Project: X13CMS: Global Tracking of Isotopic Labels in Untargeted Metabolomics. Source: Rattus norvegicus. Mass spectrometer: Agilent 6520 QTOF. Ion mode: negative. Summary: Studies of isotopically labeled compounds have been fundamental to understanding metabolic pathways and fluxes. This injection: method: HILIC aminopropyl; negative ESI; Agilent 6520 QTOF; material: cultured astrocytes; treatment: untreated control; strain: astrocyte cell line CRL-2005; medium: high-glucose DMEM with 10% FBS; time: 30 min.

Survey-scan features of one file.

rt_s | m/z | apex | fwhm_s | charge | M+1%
736 | 269.244 | 2.2e3 | 173 | - | -
740 | 167.021 | 2.6e3 | 34 | - | -
741 | 235.179 | 2.2e3 | 44 | - | -
742 | 118.058 | 2.8e3 | 10 | - | -
744 | 321.081 | 3.2e3 | 23 | - | -
744 | 381.183 | 2.5e3 | 71 | - | -
746 | 143.103 | 2.5e3 | 28 | - | -
747 | 201.123 | 4.3e3 | 60 | - | -
747 | 261.983 | 2.5e3 | 36 | - | -
747 | 253.215 | 2.4e3 | 135 | - | -
747 | 350.146 | 2.2e3 | 43 | - | -
748 | 234.072 | 4.3e3 | 34 | - | -
748 | 105.038 | 9.9e3 | 419 | - | -
750 | 261.054 | 6.9e3 | 38 | - | -
752 | 99.007 | 6.0e3 | 115 | - | -
754 | 219.075 | 2.7e3 | 66 | - | -
755 | 226.067 | 3.6e3 | 75 | - | -
755 | 335.140 | 2.9e3 | 7 | - | -
755 | 123.048 | 2.4e3 | 235 | - | -
755 | 213.066 | 2.1e3 | 6 | - | -
757 | 152.042 | 7.5e3 | 109 | - | -
757 | 317.123 | 6.1e3 | 99 | - | -
757 | 422.231 | 2.7e3 | 13 | - | -
758 | 298.136 | 2.8e3 | 7 | - | -
758 | 245.095 | 2.6e3 | 94 | - | -
759 | 153.017 | 3.4e3 | 98 | - | -
763 | 246.073 | 4.4e3 | 75 | - | -
763 | 257.041 | 2.1e3 | 38 | - | -
764 | 305.095 | 3.5e3 | 27 | - | -
764 | 366.120 | 2.6e3 | 57 | - | -
765 | 213.069 | 2.4e3 | 55 | - | -
766 | 321.081 | 3.6e3 | 92 | - | -
768 | 118.052 | 2.9e3 | 9 | - | -
768 | 190.051 | 2.7e3 | 27 | - | -
769 | 470.171 | 2.3e3 | 92 | - | -
769 | 294.100 | 2.2e3 | 17 | - | -
770 | 95.981 | 2.8e3 | 168 | - | -
770 | 147.048 | 2.4e3 | 18 | - | -
770 | 142.020 | 2.3e3 | 90 | - | -
775 | 272.087 | 3.8e3 | 127 | - | -
776 | 143.102 | 2.1e3 | 52 | - | -
777 | 156.064 | 2.4e3 | 33 | - | -
778 | 243.057 | 3.2e3 | 41 | - | -
779 | 460.160 | 2.4e3 | 98 | - | -
780 | 221.011 | 2.7e3 | 76 | - | -
781 | 76.970 | 9.2e3 | 278 | - | -
781 | 201.037 | 6.0e3 | 107 | - | -
782 | 284.266 | 9.9e3 | 402 | - | -
783 | 224.065 | 7.3e3 | 111 | - | -
783 | 211.065 | 3.7e3 | 238 | - | -
784 | 118.047 | 3.1e3 | 13 | - | -
784 | 405.129 | 2.2e3 | 39 | - | -
785 | 172.957 | 4.5e3 | 193 | - | -
785 | 298.133 | 2.6e3 | 7 | - | -
786 | 156.002 | 4.5e3 | 342 | - | -
787 | 514.279 | 5.4e3 | 18 | - | -
788 | 166.024 | 2.5e3 | 7 | - | -
789 | 241.215 | 2.5e3 | 224 | - | -
790 | 312.133 | 6.4e3 | 137 | - | -
790 | 156.998 | 4.3e3 | 170 | - | -
790 | 282.116 | 3.0e3 | 78 | - | -
792 | 365.133 | 3.0e3 | 219 | - | -
793 | 281.091 | 2.4e3 | 51 | - | -
794 | 61.020 | 4.3e3 | 348 | - | -
794 | 458.149 | 2.8e3 | 79 | - | -
794 | 135.039 | 5.3e3 | 37 | - | -
794 | 87.043 | 3.8e3 | 79 | - | -
794 | 298.130 | 2.3e3 | 13 | - | -
794 | 194.063 | 2.2e3 | 4 | - | -
795 | 167.063 | 3.2e3 | 156 | - | -
795 | 298.126 | 2.4e3 | 18 | - | -
796 | 103.040 | 9.5e3 | 69 | 1 | 9
796 | 275.102 | 2.7e3 | 37 | - | -
796 | 231.132 | 2.4e3 | 37 | - | -
796 | 257.038 | 2.4e3 | 32 | - | -
798 | 485.160 | 2.9e3 | 87 | - | -
799 | 188.091 | 2.2e3 | 22 | - | -
800 | 589.212 | 5.5e3 | 74 | - | -
801 | 177.038 | 3.0e3 | 64 | - | -
801 | 118.051 | 3.0e3 | 65 | - | -
801 | 253.215 | 2.4e3 | 163 | - | -
801 | 243.058 | 2.2e3 | 6 | - | -
803 | 720.280 | 2.5e3 | 71 | - | -
805 | 281.089 | 2.3e3 | 20 | - | -
805 | 213.068 | 2.2e3 | 40 | - | -
807 | 147.060 | 3.0e3 | 19 | - | -
807 | 373.130 | 2.7e3 | 50 | - | -
807 | 194.059 | 2.6e3 | 27 | - | -
808 | 698.298 | 5.3e3 | 69 | - | -
808 | 281.246 | 5.2e3 | 395 | - | -
808 | 619.281 | 2.2e3 | 53 | - | -
809 | 284.115 | 7.9e3 | 104 | - | -
809 | 567.230 | 5.1e3 | 84 | - | -
809 | 437.166 | 3.0e3 | 90 | - | -
809 | 257.237 | 2.3e3 | 60 | - | -
809 | 132.067 | 5.2e3 | 118 | - | -
809 | 316.145 | 4.9e3 | 112 | - | -
810 | 305.094 | 4.2e3 | 68 | - | -
810 | 194.988 | 3.1e3 | 193 | - | -
810 | 414.176 | 2.6e3 | 61 | - | -
810 | 829.367 | 2.5e3 | 63 | - | -
810 | 160.006 | 2.2e3 | 40 | - | -
812 | 263.053 | 2.4e3 | 14 | - | -
813 | 177.035 | 2.8e3 | 36 | - | -
814 | 172.062 | 3.0e3 | 29 | - | -
814 | 144.992 | 2.8e3 | 201 | - | -
814 | 523.265 | 2.6e3 | 35 | 1 | 29
814 | 257.036 | 2.1e3 | 8 | - | -
815 | 545.248 | 7.4e3 | 70 | - | -
815 | 158.080 | 2.4e3 | 24 | - | -
816 | 676.317 | 6.2e3 | 67 | - | -
816 | 341.101 | 4.6e3 | 8 | - | -
817 | 513.198 | 5.8e3 | 114 | - | -
817 | 160.042 | 2.9e3 | 38 | - | -
819 | 654.335 | 4.1e3 | 45 | - | -
819 | 226.061 | 2.8e3 | 29 | - | -
820 | 599.312 | 2.6e3 | 39 | 1 | 35
820 | 677.320 | 2.2e3 | 57 | - | -
821 | 392.198 | 8.4e3 | 68 | - | -
821 | 295.122 | 3.4e3 | 45 | - | -
822 | 196.058 | 3.0e3 | 72 | - | -
822 | 785.403 | 2.8e3 | 39 | - | -
822 | 452.143 | 2.7e3 | 67 | - | -
823 | 241.082 | 1.0e4 | 149 | - | -
823 | 734.277 | 2.2e3 | 20 | - | -
824 | 581.225 | 3.9e3 | 23 | - | -
824 | 598.303 | 2.7e3 | 38 | - | -
824 | 472.173 | 5.8e3 | 69 | - | -
824 | 112.051 | 3.3e3 | 80 | - | -
825 | 692.308 | 2.6e3 | 27 | - | -
826 | 712.294 | 2.5e3 | 19 | 1 | 39
827 | 341.089 | 5.2e3 | 21 | - | -
827 | 450.157 | 4.7e3 | 21 | 1 | 29
827 | 488.164 | 2.8e3 | 5 | - | -
828 | 603.207 | 3.1e3 | 22 | - | -
829 | 267.106 | 2.6e3 | 30 | - | -
829 | 508.119 | 2.2e3 | 18 | - | -
830 | 597.300 | 8.3e3 | 39 | - | -
831 | 690.311 | 6.8e3 | 22 | 1 | 35
831 | 559.244 | 4.9e3 | 23 | 1 | 30
831 | 319.091 | 2.4e3 | 22 | - | -
832 | 219.042 | 2.4e3 | 16 | - | -
832 | 142.021 | 2.2e3 | 59 | - | -
833 | 299.102 | 6.1e3 | 21 | - | -
833 | 881.336 | 3.0e3 | 18 | 1 | 37
833 | 298.116 | 2.5e3 | 10 | - | -
834 | 879.338 | 3.7e3 | 20 | - | -
834 | 68.996 | 3.1e3 | 204 | - | -
834 | 604.323 | 2.5e3 | 25 | - | -
836 | 237.013 | 3.5e3 | 33 | - | -
836 | 806.228 | 2.8e3 | 19 | 1 | 31
836 | 194.056 | 2.3e3 | 42 | - | -
837 | 448.303 | 8.0e3 | 20 | 1 | 32
837 | 190.017 | 6.7e3 | 33 | - | -
838 | 617.202 | 5.1e3 | 22 | 1 | 26
838 | 488.146 | 3.2e3 | 12 | - | -
839 | 808.225 | 2.9e3 | 18 | 1 | 32
839 | 357.063 | 7.4e3 | 27 | - | -
839 | 486.135 | 3.9e3 | 24 | - | -
839 | 245.978 | 2.9e3 | 39 | - | -
840 | 219.039 | 2.9e3 | 62 | - | -
841 | 544.092 | 3.8e3 | 22 | 1 | 27
841 | 167.051 | 2.7e3 | 16 | - | -
841 | 735.116 | 2.2e3 | 23 | - | -
843 | 102.055 | 7.0e3 | 120 | - | -
843 | 223.997 | 4.0e3 | 29 | - | -
843 | 341.096 | 3.1e3 | 18 | - | -
845 | 415.020 | 3.9e3 | 28 | - | -
845 | 571.283 | 2.9e3 | 26 | 1 | 35
847 | 413.022 | 4.0e3 | 27 | - | -
847 | 420.113 | 3.0e3 | 38 | - | -
847 | 225.993 | 2.7e3 | 29 | - | -
848 | 418.109 | 8.1e3 | 51 | - | -
850 | 344.119 | 2.6e3 | 7 | - | -
853 | 267.076 | 3.5e3 | 5 | - | -
854 | 283.952 | 4.6e3 | 34 | - | -
854 | 472.978 | 2.1e3 | 28 | - | -
855 | 285.949 | 2.2e3 | 29 | - | -
856 | 281.954 | 4.3e3 | 37 | - | -
857 | 272.990 | 2.2e3 | 29 | - | -
858 | 267.073 | 3.6e3 | 17 | - | -
860 | 834.522 | 7.4e3 | 21 | - | -
860 | 838.550 | 3.1e3 | 21 | 1 | 57
861 | 365.069 | 2.8e3 | 49 | - | -
862 | 836.535 | 7.6e3 | 20 | 1 | 51
862 | 115.057 | 6.0e3 | 96 | - | -
864 | 152.883 | 7.3e3 | 40 | - | -
864 | 150.886 | 7.2e3 | 42 | - | -
864 | 835.525 | 4.3e3 | 22 | - | -
867 | 812.535 | 5.1e3 | 18 | 1 | 44
868 | 73.030 | 8.7e3 | 45 | - | -
868 | 810.521 | 7.1e3 | 21 | 1 | 51
868 | 108.901 | 2.7e3 | 42 | - | -
869 | 210.841 | 2.5e3 | 38 | - | -
870 | 808.505 | 3.8e3 | 19 | 1 | 48
872 | 788.535 | 6.7e3 | 16 | 1 | 40
872 | 784.504 | 3.2e3 | 18 | - | -
873 | 218.033 | 1.1e4 | 82 | - | -
873 | 154.880 | 2.6e3 | 40 | - | -
873 | 262.055 | 2.4e3 | 8 | - | -
875 | 378.088 | 2.8e3 | 51 | - | -
876 | 758.491 | 7.3e3 | 16 | - | -
876 | 371.057 | 2.6e3 | 64 | - | -
877 | 760.505 | 1.0e4 | 15 | 1 | 41
879 | 152.023 | 5.8e3 | 54 | - | -
879 | 759.494 | 3.6e3 | 16 | - | -
880 | 288.066 | 3.9e3 | 61 | - | -
881 | 98.967 | 6.9e3 | 65 | - | -
881 | 263.054 | 6.2e3 | 33 | - | -
881 | 732.475 | 4.2e3 | 14 | 1 | 51
882 | 309.109 | 3.2e3 | 30 | - | -
883 | 208.933 | 2.8e3 | 60 | - | -
884 | 262.057 | 2.8e3 | 32 | - | -
885 | 52.981 | 3.3e3 | 64 | - | -
885 | 223.049 | 8.7e3 | 64 | - | -
886 | 333.093 | 7.9e3 | 188 | 1 | 27
886 | 469.162 | 5.6e3 | 23 | - | -
886 | 132.953 | 3.4e3 | 59 | - | -
886 | 250.036 | 3.0e3 | 4 | - | -
888 | 253.062 | 2.4e3 | 35 | - | -
888 | 330.078 | 2.4e3 | 43 | - | -
889 | 130.957 | 8.3e3 | 55 | - | -
890 | 251.051 | 6.3e3 | 5 | - | -
890 | 241.065 | 2.3e3 | 14 | - | -
890 | 331.102 | 2.2e3 | 68 | - | -
890 | 368.968 | 2.2e3 | 15 | - | -
891 | 253.058 | 2.6e3 | 8 | - | -
892 | 132.012 | 9.0e3 | 38 | - | -
892 | 263.060 | 6.3e3 | 8 | - | -
893 | 527.090 | 2.8e3 | 22 | - | -
894 | 271.085 | 7.4e3 | 377 | - | -
894 | 386.917 | 2.8e3 | 10 | - | -
896 | 241.062 | 2.6e3 | 13 | - | -
897 | 228.043 | 3.7e3 | 44 | - | -
899 | 304.067 | 8.7e3 | 35 | - | -
899 | 668.025 | 3.1e3 | 19 | - | -
900 | 505.104 | 3.4e3 | 20 | - | -
900 | 432.127 | 2.7e3 | 27 | 1 | 33
900 | 523.026 | 2.5e3 | 19 | - | -
900 | 501.043 | 2.5e3 | 17 | - | -
900 | 543.012 | 7.0e3 | 20 | 1 | 17
900 | 272.004 | 5.2e3 | 21 | - | -
900 | 134.894 | 4.0e3 | 71 | - | -
900 | 793.050 | 2.2e3 | 14 | - | -
901 | 417.998 | 1.1e4 | 22 | 1 | 13
901 | 225.066 | 2.6e3 | 10 | - | -
901 | 688.947 | 2.5e3 | 10 | - | -
902 | 521.030 | 1.0e4 | 18 | 1 | 17
902 | 273.000 | 7.0e3 | 22 | - | -
902 | 396.016 | 4.6e3 | 22 | - | -
902 | 343.969 | 2.5e3 | 11 | - | -
903 | 499.048 | 9.5e3 | 16 | - | -
903 | 271.079 | 8.2e3 | 9 | - | -
904 | 646.055 | 4.0e3 | 12 | - | -
904 | 336.077 | 4.0e3 | 21 | - | -
905 | 286.976 | 3.8e3 | 21 | - | -
905 | 241.066 | 2.5e3 | 8 | - | -
905 | 366.074 | 2.4e3 | 22 | - | -
905 | 197.939 | 2.3e3 | 27 | - | -
906 | 466.121 | 6.9e3 | 22 | 1 | 21
906 | 274.053 | 2.9e3 | 90 | - | -
906 | 602.147 | 2.9e3 | 12 | 1 | 32
906 | 419.994 | 2.3e3 | 9 | - | -
907 | 263.073 | 8.5e3 | 4 | - | -
907 | 379.081 | 6.0e3 | 68 | - | -
907 | 287.137 | 3.1e3 | 7 | 2 | 34
907 | 265.079 | 3.0e3 | 12 | - | -
907 | 638.949 | 2.9e3 | 8 | - | -
907 | 385.084 | 2.7e3 | 18 | - | -
908 | 176.041 | 5.8e3 | 17 | - | -
908 | 272.115 | 3.2e3 | 5 | - | -
909 | 564.994 | 4.9e3 | 22 | - | -
909 | 588.952 | 2.6e3 | 4 | - | -
909 | 280.132 | 2.6e3 | 6 | - | -
909 | 332.168 | 2.3e3 | 7 | - | -
909 | 468.036 | 2.2e3 | 10 | - | -
910 | 241.920 | 8.1e3 | 5 | - | -
910 | 386.919 | 7.6e3 | 3 | - | -
910 | 299.879 | 7.6e3 | 4 | - | -
910 | 222.133 | 6.5e3 | 11 | - | -
910 | 152.883 | 6.5e3 | 4 | - | -
910 | 150.886 | 6.1e3 | 4 | - | -
910 | 388.917 | 5.7e3 | 3 | - | -
910 | 446.874 | 5.0e3 | 3 | - | -
910 | 274.124 | 3.6e3 | 8 | - | -
910 | 535.911 | 2.5e3 | 3 | - | -
911 | 96.922 | 6.1e3 | 7 | - | -
911 | 74.962 | 2.4e3 | 4 | - | -
911 | 238.024 | 2.2e3 | 7 | - | -
912 | 145.998 | 6.6e3 | 7 | - | -
912 | 268.101 | 5.5e3 | 5 | - | -
912 | 172.015 | 3.7e3 | 6 | - | -
912 | 104.954 | 2.6e3 | 5 | - | -
912 | 188.020 | 2.3e3 | 6 | - | -
912 | 263.968 | 2.3e3 | 5 | - | -
912 | 176.983 | 2.2e3 | 6 | - | -
913 | 271.084 | 8.2e3 | 11 | - | -
913 | 102.957 | 7.3e3 | 6 | - | -
913 | 320.970 | 4.3e3 | 6 | - | -
913 | 402.976 | 3.2e3 | 7 | - | -
913 | 297.084 | 2.8e3 | 8 | - | -
913 | 316.889 | 2.3e3 | 4 | - | -
914 | 196.058 | 1.0e4 | 10 | - | -
914 | 338.935 | 8.8e3 | 9 | - | -
914 | 288.012 | 7.7e3 | 14 | - | -
914 | 340.934 | 5.8e3 | 9 | - | -
914 | 252.045 | 5.8e3 | 101 | - | -
914 | 212.069 | 4.8e3 | 19 | - | -
914 | 256.932 | 4.7e3 | 8 | - | -
914 | 258.930 | 3.6e3 | 7 | - | -
914 | 389.108 | 3.4e3 | 10 | - | -
914 | 362.075 | 3.4e3 | 15 | - | -
914 | 278.060 | 3.3e3 | 9 | - | -
914 | 348.963 | 3.2e3 | 6 | - | -
914 | 484.979 | 3.0e3 | 6 | - | -
914 | 246.072 | 2.8e3 | 7 | - | -
914 | 171.037 | 2.7e3 | 6 | - | -
914 | 208.069 | 2.4e3 | 8 | - | -
914 | 266.961 | 2.2e3 | 5 | - | -
915 | 370.014 | 9.9e3 | 23 | - | -
915 | 584.942 | 7.6e3 | 11 | - | -
915 | 502.940 | 6.3e3 | 9 | - | -
915 | 209.003 | 5.8e3 | 12 | - | -
915 | 410.985 | 5.7e3 | 189 | - | -
915 | 360.064 | 3.9e3 | 11 | - | -
915 | 442.065 | 3.9e3 | 15 | - | -
915 | 117.975 | 3.8e3 | 14 | - | -
915 | 281.980 | 3.5e3 | 34 | - | -
915 | 430.969 | 2.9e3 | 5 | - | -
915 | 458.075 | 2.6e3 | 11 | - | -
915 | 594.970 | 2.6e3 | 6 | - | -
915 | 512.969 | 2.4e3 | 7 | - | -
915 | 280.075 | 2.4e3 | 6 | - | -
915 | 230.046 | 2.2e3 | 7 | - | -
915 | 427.017 | 1.0e4 | 194 | - | -
915 | 455.011 | 9.8e3 | 44 | - | -
915 | 509.020 | 8.4e3 | 195 | - | -
915 | 492.987 | 7.1e3 | 39 | - | -
915 | 422.942 | 4.8e3 | 7 | - | -
915 | 832.945 | 4.6e3 | 6 | - | -
915 | 524.067 | 3.5e3 | 16 | - | -
915 | 337.233 | 3.3e3 | 214 | - | -
915 | 591.025 | 3.1e3 | 33 | - | -
915 | 286.102 | 2.4e3 | 8 | - | -
915 | 638.008 | 2.3e3 | 4 | - | -
915 | 696.974 | 2.2e3 | 4 | - | -
916 | 912.956 | 5.5e3 | 10 | 1 | 54
916 | 750.959 | 4.7e3 | 4 | - | -
916 | 321.078 | 3.6e3 | 31 | - | -
916 | 739.991 | 3.2e3 | 5 | - | -
916 | 885.987 | 3.2e3 | 9 | - | -
916 | 1078.953 | 3.0e3 | 8 | - | -
917 | 537.013 | 1.0e4 | 62 | 1 | 19
917 | 619.016 | 8.0e3 | 75 | - | -
917 | 770.072 | 2.9e3 | 11 | - | -
917 | 760.967 | 2.9e3 | 5 | - | -
917 | 444.077 | 2.9e3 | 14 | - | -
917 | 341.106 | 2.6e3 | 57 | - | -
917 | 699.021 | 2.2e3 | 7 | - | -
918 | 994.953 | 4.4e3 | 5 | 1 | 61
918 | 967.990 | 3.0e3 | 9 | - | -
918 | 926.976 | 2.7e3 | 13 | - | -
918 | 1077.955 | 2.6e3 | 6 | - | -
918 | 540.074 | 2.4e3 | 14 | - | -
918 | 844.972 | 2.3e3 | 5 | - | -
918 | 732.978 | 2.3e3 | 8 | - | -
918 | 1364.948 | 2.2e3 | 4 | - | -
919 | 801.984 | 3.2e3 | 9 | - | -
919 | 688.071 | 2.9e3 | 15 | - | -
919 | 608.079 | 2.7e3 | 20 | - | -
919 | 1159.970 | 2.6e3 | 17 | 1 | 95
919 | 1172.971 | 2.4e3 | 5 | - | -
920 | 612.034 | 3.5e3 | 6 | - | -
920 | 1241.963 | 3.0e3 | 5 | - | -
920 | 1335.972 | 2.9e3 | 4 | - | -
920 | 1200.963 | 2.5e3 | 7 | - | -
920 | 690.079 | 2.5e3 | 14 | - | -
920 | 756.989 | 2.2e3 | 8 | - | -
921 | 701.019 | 7.5e3 | 83 | - | -
921 | 704.068 | 3.0e3 | 27 | - | -
921 | 606.069 | 2.9e3 | 13 | - | -
921 | 622.076 | 2.7e3 | 22 | - | -
921 | 802.970 | 2.5e3 | 9 | - | -
921 | 1269.998 | 2.5e3 | 13 | - | -
921 | 940.007 | 2.5e3 | 5 | - | -
921 | 1279.994 | 2.3e3 | 13 | - | -
921 | 1130.481 | 2.3e3 | 11 | - | -
921 | 1036.961 | 2.2e3 | 5 | - | -
922 | 797.505 | 4.2e3 | 8 | - | -
922 | 1076.973 | 3.6e3 | 8 | - | -
922 | 1323.977 | 2.7e3 | 20 | 1 | 93
922 | 526.077 | 2.7e3 | 21 | - | -
922 | 1331.000 | 2.3e3 | 4 | - | -
922 | 1446.963 | 2.2e3 | 7 | - | -
922 | 1118.963 | 2.2e3 | 4 | - | -
923 | 842.975 | 2.8e3 | 23 | - | -
923 | 1282.974 | 2.5e3 | 8 | - | -
923 | 1416.984 | 2.5e3 | 25 | - | -
923 | 1108.013 | 2.5e3 | 9 | - | -
923 | 1008.482 | 2.3e3 | 5 | - | -
